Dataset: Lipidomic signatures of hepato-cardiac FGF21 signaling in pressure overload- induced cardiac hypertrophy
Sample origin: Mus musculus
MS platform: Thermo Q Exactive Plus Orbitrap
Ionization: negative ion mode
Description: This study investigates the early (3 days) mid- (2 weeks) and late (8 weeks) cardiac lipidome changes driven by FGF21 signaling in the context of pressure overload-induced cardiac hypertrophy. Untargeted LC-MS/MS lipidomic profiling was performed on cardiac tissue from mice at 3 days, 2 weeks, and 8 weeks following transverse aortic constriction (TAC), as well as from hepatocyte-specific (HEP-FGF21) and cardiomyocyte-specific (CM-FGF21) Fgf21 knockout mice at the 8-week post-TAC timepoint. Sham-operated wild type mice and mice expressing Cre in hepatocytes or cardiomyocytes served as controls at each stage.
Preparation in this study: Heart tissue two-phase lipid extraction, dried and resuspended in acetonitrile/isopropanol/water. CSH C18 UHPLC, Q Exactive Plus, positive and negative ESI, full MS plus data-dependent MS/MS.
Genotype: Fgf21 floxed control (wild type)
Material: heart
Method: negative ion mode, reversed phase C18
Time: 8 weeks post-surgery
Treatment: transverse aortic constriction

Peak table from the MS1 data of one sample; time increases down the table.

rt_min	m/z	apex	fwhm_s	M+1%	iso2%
5.27	934.4398	1.9e5	10	-	-
5.27	960.3883	1.7e5	6	-	-
5.27	176.8582	1.5e5	5	-	-
5.27	218.9879	1.2e5	236	-	-
5.27	790.5027	1.1e5	12	-	-
5.27	884.4396	1.0e5	5	-	-
5.27	214.8456	9.8e4	6	-	-
5.27	208.8483	8.8e4	7	-	-
5.27	356.9993	8.0e4	53	-	-
5.27	413.0258	7.2e4	16	-	-
5.27	298.9960	6.9e4	24	-	-
5.27	731.6220	6.7e4	6	-	-
5.27	181.8561	6.6e4	7	-	-
5.27	211.8461	6.2e4	6	-	-
5.27	206.8783	5.8e4	14	-	-
5.29	174.8597	3.5e5	7	-	-
5.29	473.2826	2.4e5	8	29	-
5.29	746.6125	1.9e5	12	-	-
5.29	854.4955	1.9e5	8	49	-
5.29	209.8490	1.9e5	7	-	-
5.29	279.1715	1.1e5	13	-	-
5.29	463.0229	8.0e4	7	-	-
5.29	349.0131	7.4e4	13	-	-
5.29	303.0072	6.8e4	15	-	-
5.29	319.0023	6.4e4	27	-	-
5.29	673.0514	5.9e4	34	-	-
5.29	717.0573	5.9e4	6	-	-
5.29	629.0249	5.7e4	9	-	-
5.30	903.4317	8.7e4	5	-	-
5.30	808.5505	8.5e4	15	64	-
5.30	964.5376	8.2e4	6	-	-
5.30	691.0419	7.3e4	16	-	-
5.30	541.0506	7.1e4	13	-	-
5.30	481.3324	7.0e4	8	-	-
5.30	925.4083	6.4e4	9	-	-
5.30	609.0380	6.3e4	45	-	-
5.30	675.0469	6.3e4	10	-	-
5.30	195.0063	6.0e4	23	-	-
5.32	186.9977	1.1e5	50	-	-
5.32	381.0198	8.5e4	16	-	-
5.32	545.0253	7.6e4	17	-	-
5.32	639.0656	7.3e4	14	-	-
5.32	219.0043	6.6e4	65	-	-
5.32	998.4914	6.5e4	7	-	-
5.33	827.5557	1.2e5	6	-	-
5.33	999.4910	1.0e5	8	-	-
5.33	795.5184	9.6e4	9	63	-
5.33	867.5510	9.0e4	9	-	-
5.33	481.0129	6.1e4	21	-	-
5.33	205.0085	5.9e4	37	-	-
5.35	744.4982	1.2e5	6	-	-
5.35	323.0136	1.1e5	60	-	-
5.35	433.0117	6.2e4	50	-	-
5.35	653.0441	5.9e4	16	-	-
5.35	840.5328	5.8e4	6	81	-
5.36	834.5665	1.0e5	13	-	-
5.38	209.0034	6.8e4	22	-	-
5.39	859.5352	2.2e5	6	57	-
5.39	259.0008	1.1e5	103	-	-
5.39	339.0084	7.2e4	81	-	-
5.39	567.0280	6.1e4	11	-	-
5.39	389.0058	5.8e4	7	-	-
5.40	686.4769	1.6e5	6	44	-
5.40	835.5702	6.1e4	12	-	-
5.42	199.8501	3.7e5	7	-	-
5.42	245.8945	3.2e5	6	-	-
5.42	240.8248	3.1e5	7	-	-
5.42	244.8969	2.7e5	6	-	-
5.42	245.8242	1.8e5	7	-	-
5.42	330.8575	1.5e5	6	-	-
5.42	338.8578	9.3e4	7	-	-
5.42	205.8769	7.8e4	5	-	-
5.42	304.8659	7.2e4	4	-	-
5.42	183.9161	6.6e4	8	-	-
5.42	509.0240	5.7e4	12	-	-
5.43	334.8555	1.7e5	7	-	-
5.43	258.9007	1.7e5	6	-	-
5.43	892.5474	9.5e4	4	-	-
5.44	244.8227	3.2e5	7	-	-
5.44	201.8581	2.9e5	7	-	-
5.44	778.5695	1.6e5	6	50	-
5.44	198.8635	1.2e5	7	-	-
5.44	216.8530	1.2e5	7	-	-
5.44	198.9033	9.8e4	6	-	-
5.44	813.4909	8.4e4	4	-	-
5.44	848.4270	7.3e4	5	-	-
5.44	784.5143	6.8e4	6	-	-
5.46	845.4285	3.5e5	6	47	18
5.46	790.5399	2.3e5	7	59	-
5.46	243.9057	1.4e5	8	-	-
5.46	861.4235	9.4e4	5	-	-
5.46	423.0080	8.7e4	10	-	-
5.46	240.9110	8.1e4	6	-	-
5.46	229.0088	7.9e4	68	-	-
5.46	243.9528	7.4e4	10	-	-
5.46	226.9086	7.3e4	9	-	-
5.46	923.3847	6.1e4	5	-	-
5.46	732.5642	6.0e4	4	-	-
5.46	762.5292	5.7e4	8	-	-
5.47	840.6220	9.0e4	58	-	-
5.48	214.9930	8.3e4	72	-	-
5.48	776.5244	6.7e4	6	-	-
5.50	605.0432	5.7e4	25	-	-
5.53	816.5326	1.6e5	9	58	23
5.53	894.5492	1.5e5	8	38	-
5.53	844.5542	1.4e5	8	25	-
5.53	219.1132	1.1e5	72	-	-
5.53	341.0040	9.4e4	48	-	-
5.53	867.5372	8.7e4	6	-	-
5.53	547.0213	7.2e4	31	-	-
5.53	230.9879	6.9e4	12	-	-
5.54	974.4912	1.5e5	9	-	-
5.54	373.0108	1.0e5	14	-	-
5.54	747.6092	9.0e4	21	-	-
5.54	218.1292	8.9e4	31	-	-
5.54	245.0037	6.8e4	7	-	-
5.54	279.2329	6.1e4	7	-	-
5.54	208.9834	6.0e4	15	-	-
5.55	975.4908	2.9e5	9	64	19
5.55	766.5396	2.8e5	9	53	-
5.55	383.0154	8.5e4	18	-	-
5.55	455.0141	7.2e4	39	-	-
5.55	565.0488	7.0e4	10	-	-
5.56	940.5376	1.8e5	9	87	29
5.56	866.5346	1.7e5	8	-	-
5.56	742.6326	1.2e5	13	34	-
5.56	885.5505	9.0e4	7	62	-
5.56	281.0054	5.8e4	15	-	-
5.58	843.5513	2.3e5	10	-	-
5.58	796.5142	1.8e5	8	46	-
5.58	839.6190	1.5e5	50	-	-
5.58	845.5987	1.0e5	36	-	-
5.58	836.5237	9.3e4	4	-	-
5.58	342.8554	9.0e4	26	-	-
5.58	593.0434	7.0e4	44	-	-
5.58	235.1448	6.9e4	53	-	-
5.58	823.6246	6.2e4	27	-	-
5.59	720.4981	9.5e4	8	-	-
5.59	337.0296	9.2e4	24	-	-
5.60	808.5144	9.8e4	10	74	-
5.60	773.5250	9.1e4	9	-	-
5.60	399.0099	6.1e4	12	-	-
5.61	182.9182	5.9e4	14	-	-
5.63	221.1289	1.3e5	52	-	-
5.63	832.5507	8.9e4	10	53	-
5.63	226.9086	8.4e4	14	-	-
5.63	156.0653	7.7e4	30	-	-
5.63	212.9972	7.7e4	16	-	-
5.63	365.0043	7.3e4	8	-	-
5.63	194.9876	7.0e4	26	-	-
5.63	161.9123	6.8e4	13	-	-
5.63	255.0259	5.8e4	17	-	-
5.64	911.4379	1.3e5	7	67	-
5.64	243.9528	6.7e4	12	-	-
5.64	313.1648	6.7e4	16	-	-
5.64	495.0284	6.5e4	15	-	-
5.64	204.8780	6.4e4	11	-	-
5.64	251.1400	6.2e4	58	-	-
5.65	244.8969	3.3e5	6	-	-
5.65	910.4390	6.4e4	6	-	-
5.67	862.4336	1.0e5	5	46	-
5.67	215.8452	8.0e4	12	-	-
5.68	844.5958	2.7e5	42	-	-
5.68	334.8555	2.3e5	11	-	-
5.68	178.8577	1.4e5	12	-	-
5.68	198.8635	1.3e5	11	-	-
5.68	207.8776	1.0e5	11	-	-
5.68	212.8486	9.7e4	13	-	-
5.68	200.8503	9.3e4	11	-	-
5.68	304.8659	7.0e4	11	-	-
5.68	182.8605	6.7e4	16	-	-
5.68	309.1744	6.5e4	22	-	-
5.68	301.8662	6.2e4	9	-	-
5.68	171.8841	5.9e4	10	-	-
5.69	180.8584	1.6e5	13	-	-
5.69	787.5397	8.6e4	7	-	-
5.69	247.8237	7.2e4	10	-	-
5.70	205.8769	7.7e4	14	-	-
5.70	926.5925	7.5e4	8	-	-
5.70	201.8790	5.7e4	13	-	-
5.72	199.8501	3.9e5	11	-	-
5.72	822.5299	2.7e5	10	57	-
5.72	330.8574	1.7e5	11	-	-
5.72	183.9161	1.5e5	12	-	-
5.72	773.5349	9.4e4	8	-	-
5.72	927.5960	7.7e4	9	-	-
5.72	202.8563	7.7e4	10	-	-
5.72	892.5508	7.1e4	8	65	-
5.72	176.8582	6.3e4	8	-	-
5.72	417.0171	6.3e4	8	-	-
5.72	784.5507	6.2e4	4	-	-
5.73	242.8231	2.5e5	11	-	-
5.73	245.8242	2.4e5	11	-	-
5.73	243.9056	1.5e5	12	-	-
5.73	332.8558	1.3e5	11	-	-
5.73	413.0255	7.8e4	8	-	-
5.74	158.0809	4.0e5	28	-	-
5.74	240.8249	3.8e5	11	-	-
5.74	336.8562	3.3e5	11	13	40
5.74	201.8581	2.9e5	11	-	-
